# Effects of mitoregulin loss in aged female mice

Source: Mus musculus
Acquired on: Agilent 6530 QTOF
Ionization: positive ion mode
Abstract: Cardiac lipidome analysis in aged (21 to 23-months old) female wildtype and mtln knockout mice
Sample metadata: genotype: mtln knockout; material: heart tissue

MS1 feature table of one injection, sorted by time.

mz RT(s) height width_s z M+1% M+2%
613.272 42 2.3e3 4 - - -
521.335 43 2.6e4 3 1 29 37
804.513 43 3.6e3 4 - - -
337.218 44 1.3e4 4 2 40 -
413.259 44 1.2e4 6 - - -
258.109 44 7.5e3 6 - - -
207.133 44 5.0e3 6 2 25 -
199.157 44 4.3e3 6 2 26 -
150.111 44 4.0e3 6 - - -
287.210 44 3.9e3 7 2 36 -
171.125 44 3.5e3 11 - - -
248.148 44 2.4e3 5 - - -
602.436 44 2.3e3 2 - - -
477.306 44 2.1e3 5 - - -
293.191 45 2.0e4 8 2 36 -
242.176 45 1.8e4 8 3 38 -
478.808 45 1.6e4 11 2 59 -
193.138 45 1.2e4 13 2 34 -
271.526 45 1.1e4 7 3 46 -
673.427 45 1.0e4 8 1 41 14
340.747 45 8.1e3 7 2 44 -
249.155 45 6.4e3 6 - - -
455.347 45 4.8e3 9 1 30 -
428.800 45 4.8e3 9 2 59 -
215.150 45 4.0e3 6 - - -
290.191 45 3.4e3 9 3 47 -
319.542 45 2.7e3 9 3 63 -
286.717 45 2.4e3 8 - - -
616.429 45 2.1e3 4 - - -
126.021 46 2.3e4 8 - - -
154.058 46 2.2e4 5 - - -
812.564 46 1.6e4 8 1 48 16
114.066 46 1.5e4 7 - - -
304.866 46 1.2e4 10 3 56 -
136.049 46 1.1e4 6 - - -
218.138 46 7.1e3 6 - - -
285.128 46 6.4e3 4 - - -
369.767 46 5.9e3 9 - - -
228.178 46 5.1e3 5 2 32 -
345.238 46 5.0e3 11 - - -
241.154 46 4.5e3 4 - - -
217.104 46 3.5e3 9 - - -
137.059 46 2.8e3 6 - - -
573.409 46 2.2e3 7 - - -
207.174 46 2.2e3 8 - - -
585.375 46 2.9e4 7 1 32 9
158.153 46 2.9e4 6 1 11 -
206.174 46 1.5e4 6 - - -
499.373 46 1.1e4 8 1 31 -
490.265 46 7.4e3 9 - - -
387.227 46 6.9e3 9 2 44 -
184.094 46 6.6e3 4 - - -
146.117 46 6.0e3 7 - - -
523.318 46 5.1e3 6 1 29 -
232.155 46 4.3e3 7 - - -
102.091 46 3.8e3 10 - - -
250.692 46 3.7e3 7 - - -
140.067 46 3.1e3 6 - - -
176.127 46 3.1e3 7 - - -
507.330 46 2.9e3 6 - - -
147.077 46 2.8e3 9 - - -
391.255 46 2.7e3 5 - - -
334.765 46 2.5e3 7 - - -
248.151 46 2.2e3 6 - - -
491.275 46 2.2e3 5 - - -
790.518 46 2.1e3 5 - - -
166.086 46 2.0e3 8 - - -
223.489 46 1.9e3 3 - - -
170.032 47 3.1e4 8 1 6 10
306.214 47 9.2e3 13 1 29 -
200.068 47 8.8e3 5 - - -
152.021 47 7.1e3 7 - - -
667.358 47 6.3e3 6 1 42 -
156.041 47 6.3e3 6 - - -
233.078 47 4.3e3 16 - - -
251.136 47 2.9e3 3 - - -
762.471 47 2.2e3 8 - - -
434.781 48 2.3e4 14 2 55 -
267.114 48 8.9e3 8 - - -
511.407 48 8.0e3 6 1 35 -
354.169 48 6.7e3 6 - - -
391.780 48 6.6e3 11 - - -
256.203 48 6.1e3 5 - - -
806.494 48 5.9e3 6 1 46 -
773.443 48 5.5e3 11 1 49 -
309.538 48 4.6e3 16 3 54 -
414.268 48 4.5e3 18 - - -
384.179 48 3.5e3 6 - - -
956.606 48 3.3e3 11 1 56 -
178.132 48 3.2e3 8 - - -
357.105 48 2.9e3 8 - - -
370.269 48 2.6e3 7 - - -
528.222 48 2.5e3 7 - - -
274.198 48 2.3e3 6 - - -
365.216 48 1.9e3 9 - - -
106.086 48 1.2e4 9 - - -
528.817 48 8.9e3 15 1 25 -
338.197 48 7.2e3 9 1 23 -
394.235 48 6.8e3 14 2 38 -
482.330 48 4.1e3 14 2 48 -
950.536 48 3.8e3 7 - - -
309.129 48 3.0e3 9 - - -
292.247 48 2.9e3 6 - - -
782.539 48 2.4e3 6 - - -
681.372 48 2.1e3 6 - - -
1056.622 48 2.1e3 9 - - -
283.111 48 2.0e3 7 - - -
336.569 49 2.7e4 16 3 58 -
279.116 49 2.7e4 10 1 19 7
498.210 49 2.5e4 8 1 23 12
474.270 49 1.3e4 11 1 27 -
621.378 49 1.1e4 9 1 30 -
868.553 49 7.8e3 9 1 49 -
787.460 49 6.3e3 13 1 46 -
593.322 49 5.0e3 7 1 33 -
270.205 49 4.6e3 9 - - -
352.181 49 3.6e3 5 - - -
298.098 49 2.7e3 11 - - -
284.182 49 2.6e3 11 - - -
290.227 49 2.3e3 6 - - -
330.226 50 1.4e4 12 1 23 -
1007.688 50 8.5e3 11 1 64 22
397.795 50 8.4e3 16 2 48 -
416.230 50 7.0e3 9 1 29 -
604.297 50 5.6e3 11 - - -
482.237 50 5.4e3 11 1 29 -
1095.741 50 3.6e3 12 1 64 -
642.254 50 3.4e3 7 - - -
570.389 50 3.3e3 14 - - -
542.244 50 2.7e3 7 - - -
493.261 50 2.6e3 5 - - -
1089.672 50 2.3e3 5 - - -
472.255 50 2.3e3 8 - - -
794.585 50 2.3e3 8 - - -
264.706 50 2.0e3 12 - - -
449.259 50 2.0e3 6 - - -
567.364 51 2.7e4 9 1 33 17
242.097 51 1.3e4 7 - - -
458.294 51 5.5e3 21 2 30 -
184.168 51 4.5e3 12 - - -
362.246 51 3.1e3 11 - - -
299.146 51 2.2e3 6 - - -
655.427 51 2.0e3 6 - - -
125.015 51 1.3e4 11 - - -
535.824 51 9.7e3 17 2 62 -
337.106 51 5.3e3 10 - - -
413.935 51 4.2e3 21 - - -
364.247 51 4.0e3 3 - - -
127.012 51 4.0e3 10 - - -
1070.637 51 2.4e3 8 - - -
253.102 51 2.1e3 13 - - -
572.272 51 2.0e3 4 - - -
441.218 51 1.9e3 5 - - -
365.920 52 1.5e4 19 3 73 -
781.389 52 1.3e4 11 1 42 21
228.230 52 7.5e3 4 - - -
263.686 52 5.0e3 16 - - -
613.397 52 4.5e3 23 - - -
220.091 52 4.4e3 11 - - -
409.243 52 3.8e3 10 - - -
1064.565 52 3.4e3 11 1 63 -
333.163 52 3.2e3 9 - - -
876.498 52 3.1e3 6 - - -
549.880 52 2.9e3 15 - - -
405.276 52 2.5e3 8 - - -
408.266 52 2.1e3 8 - - -
329.210 52 2.1e3 8 - - -
447.608 52 2.0e3 11 - - -
920.525 53 1.8e4 7 1 51 24
404.268 53 1.4e4 17 - - -
926.595 53 1.3e4 14 1 56 20
757.448 53 1.3e4 11 1 48 13
620.397 53 7.8e3 17 2 69 -
321.128 53 6.5e3 13 - - -
887.475 53 4.1e3 11 1 53 -
310.203 53 3.4e3 13 - - -
448.231 53 2.7e3 9 - - -
402.284 53 2.6e3 8 - - -
126.102 53 2.1e3 6 - - -
540.265 53 2.1e3 8 - - -
165.047 53 2.6e4 9 1 12 -
352.244 53 7.2e3 23 - - -
379.229 53 6.5e3 14 2 44 -
342.877 53 6.4e3 16 - - -
444.246 53 5.8e3 13 2 41 -
904.550 53 5.1e3 8 1 50 -
528.378 53 4.7e3 14 - - -
263.935 53 3.5e3 14 - - -
765.417 53 3.2e3 11 - - -
618.313 53 2.1e3 9 - - -
574.286 54 3.0e4 10 1 28 -
838.543 54 2.5e4 10 1 49 20
468.199 54 2.3e4 7 - - -
611.391 54 1.4e4 13 - - -
388.243 54 9.4e3 11 - - -
612.242 54 8.9e3 7 1 37 -
428.229 54 7.3e3 11 - - -
1195.756 54 7.2e3 12 1 74 27
279.196 54 6.4e3 12 - - -
264.203 54 5.8e3 18 - - -
314.230 54 5.6e3 9 - - -
612.387 54 5.2e3 55 - - -
216.193 54 4.2e3 17 - - -
670.907 54 3.6e3 20 - - -
308.136 54 2.8e3 9 - - -
288.216 54 2.8e3 14 - - -
536.827 54 2.6e3 11 - - -
453.229 54 2.4e3 6 - - -
576.370 55 1.4e4 16 2 70 -
342.263 55 1.1e4 10 - - -
237.105 55 8.5e3 13 - - -
452.231 55 7.9e3 7 - - -
280.188 55 6.1e3 10 3 44 -
256.195 55 4.3e3 5 - - -
329.063 55 3.7e3 9 - - -
251.119 55 3.7e3 6 - - -
533.870 55 2.6e3 13 - - -
159.065 55 2.4e3 9 - - -
334.234 55 2.4e3 5 - - -
1151.730 55 1.9e3 6 - - -
421.267 56 1.7e4 9 1 26 38
399.593 56 1.5e4 18 3 44 -
315.058 56 5.3e3 7 - - -
511.385 56 4.0e3 3 - - -
466.273 56 2.7e3 9 - - -
596.268 56 2.7e3 7 - - -
514.193 56 2.4e3 4 - - -
497.205 56 2.0e3 3 - - -
462.245 56 2.4e4 9 1 29 -
277.102 56 1.1e4 9 1 22 -
282.146 56 6.8e3 9 - - -
670.407 56 4.6e3 19 - - -
364.228 56 3.2e3 8 - - -
447.277 56 3.1e3 18 - - -
433.259 56 2.9e3 8 - - -
582.382 56 2.5e3 4 - - -
558.379 56 2.3e3 15 - - -
313.226 56 2.2e3 6 - - -
226.179 57 2.3e4 11 1 18 -
471.188 57 1.7e4 11 1 30 13
321.222 57 1.7e4 11 2 42 -
384.583 57 5.9e3 18 - - -
405.795 57 5.8e3 23 2 65 -
294.127 57 4.5e3 8 - - -
173.106 57 4.2e3 9 - - -
533.367 57 4.0e3 14 - - -
470.326 57 3.2e3 17 - - -
467.270 57 3.2e3 6 - - -
393.246 57 3.1e3 18 - - -
283.165 57 2.9e3 4 - - -
200.164 57 2.4e3 8 - - -
484.826 57 2.3e3 13 - - -
451.253 57 2.1e3 5 - - -
171.148 58 1.7e4 9 1 12 -
625.442 58 8.5e3 10 1 46 -
257.682 58 7.2e3 16 - - -
469.330 58 6.8e3 18 - - -
515.344 58 5.8e3 10 - - -
456.187 58 3.5e3 10 - - -
597.407 58 3.5e3 11 - - -
671.415 58 3.3e3 23 - - -
377.260 58 2.9e3 6 - - -
881.551 58 2.8e3 9 - - -
658.399 58 2.5e3 25 - - -
540.382 58 2.4e3 4 - - -
785.480 58 2.1e3 4 - - -
236.161 58 2.1e3 6 - - -
517.356 58 6.3e3 14 2 67 -
539.386 58 5.2e3 14 2 70 -
299.207 58 4.6e3 18 - - -
214.179 58 4.0e3 11 - - -
329.206 58 3.8e3 18 - - -
378.222 58 3.0e3 13 - - -
592.840 58 2.8e3 16 - - -
755.433 58 2.3e3 14 - - -
345.233 59 4.4e3 6 - - -
895.420 59 3.5e3 6 - - -
437.268 60 2.4e4 12 3 73 -
520.818 60 1.9e4 11 2 67 -
1040.624 60 6.3e3 11 1 59 -
236.096 60 6.0e3 6 - - -
798.536 60 3.5e3 16 - - -
857.464 60 2.5e4 9 1 48 14
429.236 60 2.0e4 12 2 42 -
751.378 60 1.6e4 6 1 41 18
585.836 60 9.0e3 13 2 58 -
677.413 60 7.9e3 15 2 76 -
633.889 60 5.3e3 14 2 55 -
503.161 60 4.0e3 11 - - -
1310.790 60 4.0e3 11 - - -
404.599 60 3.9e3 20 - - -
252.082 60 3.9e3 14 - - -
451.945 60 3.5e3 16 - - -
189.049 60 2.6e3 6 - - -
725.497 60 2.5e3 4 - - -
484.325 60 2.1e3 6 - - -
467.148 60 2.1e3 4 - - -
605.391 61 2.9e4 21 2 72 -
1026.610 61 2.6e4 11 1 56 20
403.931 61 1.1e4 20 - - -
235.089 61 1.0e4 11 - - -
735.405 61 8.7e3 8 1 42 -
657.398 61 6.9e3 19 - - -
267.153 61 5.9e3 10 - - -
235.172 61 4.5e3 18 - - -
422.594 61 3.8e3 14 3 83 -
1209.772 61 3.6e3 20 1 70 -
752.507 61 2.6e3 27 - - -
586.834 61 2.3e3 9 - - -
384.283 61 2.2e3 4 - - -
796.532 62 2.6e4 23 - - -
164.040 62 1.5e4 9 - - -
292.195 62 7.3e3 11 - - -
256.187 62 4.9e3 5 - - -
471.073 62 4.4e3 9 - - -
345.226 62 4.4e3 3 - - -
193.150 62 3.6e3 9 - - -
814.544 62 3.1e3 10 - - -
492.802 62 2.6e3 20 - - -
547.885 62 2.2e3 31 - - -
328.282 62 2.1e3 4 - - -
467.347 63 2.8e4 14 1 30 -
374.580 63 2.7e4 11 3 68 -
250.178 63 2.4e4 9 1 26 -
266.158 63 2.4e4 6 - - -
229.195 63 1.2e4 9 - - -
1121.720 63 8.3e3 9 1 64 29
211.169 63 4.0e3 10 - - -
473.073 63 2.7e3 7 - - -
358.720 63 2.5e3 6 - - -
254.094 63 2.6e4 11 1 16 33
645.939 63 1.9e4 23 2 79 -
212.163 63 5.6e3 16 - - -
323.474 63 4.7e3 14 - - -
375.584 63 3.2e3 11 - - -
451.269 63 3.0e3 4 - - -
242.181 63 2.9e3 6 - - -
483.649 63 2.6e3 9 3 87 -
800.522 63 2.3e3 7 - - -
328.211 64 6.9e3 26 - - -
582.870 64 5.5e3 11 - - -
747.985 64 5.1e3 32 - - -
415.769 64 4.9e3 6 - - -
446.974 64 3.7e3 12 - - -
431.966 64 3.4e3 22 - - -
541.665 64 2.9e3 13 3 94 -
335.232 64 2.8e3 13 - - -
940.575 64 2.3e3 28 - - -
508.995 64 2.3e3 14 - - -
812.527 64 2.2e3 5 - - -
391.240 64 2.1e3 6 - - -
253.165 65 1.7e4 9 2 30 -
647.368 65 5.1e3 9 - - -
370.491 65 4.6e3 16 - - -
283.172 65 3.4e3 11 - - -
377.258 65 3.3e3 14 - - -
479.646 65 3.0e3 16 - - -
274.184 65 2.8e3 13 - - -
648.379 65 2.7e3 4 - - -
423.317 65 2.6e3 10 - - -
416.768 65 2.5e3 4 - - -
477.807 65 2.2e3 14 - - -
718.963 65 2.2e3 11 - - -
449.290 65 2.1e3 24 - - -
493.986 65 2.2e4 16 3 54 -
236.085 65 2.0e4 6 - - -
459.298 65 1.4e4 6 - - -
547.355 65 1.1e4 9 - - -
230.155 65 9.1e3 7 2 28 -
478.976 65 6.4e3 18 - - -
292.444 65 5.0e3 11 - - -
432.783 65 4.4e3 4 - - -
370.743 65 3.9e3 18 - - -
345.487 65 3.0e3 13 - - -
345.738 65 2.6e3 21 - - -
649.370 65 2.5e3 6 - - -
748.483 65 2.1e3 32 - - -
334.480 66 1.5e4 13 - - -
219.094 66 1.4e4 8 1 20 -
460.648 66 1.3e4 20 - - -
746.981 66 1.1e4 31 2 90 -
689.965 66 1.1e4 28 2 80 -
717.960 66 5.4e3 14 2 91 -
742.422 66 3.4e3 11 - - -
225.126 66 3.3e3 5 - - -
864.558 66 2.3e3 7 - - -
739.974 67 2.3e4 12 2 87 -
344.210 67 1.9e4 20 - - -
431.631 67 9.6e3 15 - - -
470.794 67 5.7e3 18 2 63 -
508.328 67 4.8e3 19 3 77 -
534.835 67 4.2e3 11 2 80 -
324.193 67 3.5e3 8 - - -
761.986 67 2.9e3 22 2 89 -
373.995 67 2.5e3 11 - - -
711.407 68 2.8e4 11 1 41 -
430.962 68 2.6e4 15 - - -
493.652 68 2.5e4 16 1 16 -
627.387 68 2.0e4 40 1 38 -
498.324 68 1.3e4 13 3 90 -
